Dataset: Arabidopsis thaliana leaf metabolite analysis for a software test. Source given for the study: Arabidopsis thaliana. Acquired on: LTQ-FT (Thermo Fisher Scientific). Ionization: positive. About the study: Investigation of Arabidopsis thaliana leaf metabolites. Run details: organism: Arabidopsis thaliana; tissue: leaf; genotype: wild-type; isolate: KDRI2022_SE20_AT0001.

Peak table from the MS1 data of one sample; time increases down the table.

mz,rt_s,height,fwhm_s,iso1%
838.482,2561,8.0e4,17,-
915.508,2561,4.3e4,12,-
828.481,2561,4.0e4,14,-
838.557,2561,3.1e4,12,-
419.253,2561,1.2e4,12,-
824.481,2563,2.8e4,14,-
829.436,2565,5.3e4,12,37
824.500,2565,3.4e4,10,-
870.560,2565,3.1e4,18,48
916.565,2565,2.6e4,12,-
824.465,2565,1.9e4,12,-
837.502,2567,7.2e4,20,-
752.459,2567,6.4e4,10,34
900.570,2567,5.4e4,19,53
717.422,2567,4.0e4,16,50
905.525,2567,3.9e4,19,-
829.472,2567,3.8e4,8,-
757.415,2567,3.7e4,12,71
888.534,2567,3.6e4,10,43
868.544,2567,1.9e4,34,-
826.492,2567,1.7e4,22,71
893.490,2567,1.7e4,14,-
843.451,2567,1.5e4,10,62
854.553,2567,1.3e4,28,46
799.463,2569,8.5e4,12,45
854.509,2569,7.5e4,20,40
597.416,2569,4.9e4,12,40
854.476,2569,4.0e4,20,43
798.501,2569,1.8e4,12,-
666.394,2569,1.5e4,36,-
859.484,2571,6.9e4,26,-
819.491,2571,3.0e4,24,39
859.465,2571,2.2e4,16,-
837.483,2571,2.1e4,22,-
900.549,2571,1.6e4,19,61
851.518,2571,1.3e4,24,-
842.551,2573,3.3e4,32,52
814.533,2573,3.2e4,23,44
801.480,2573,1.3e4,10,-
825.501,2575,9.3e4,11,43
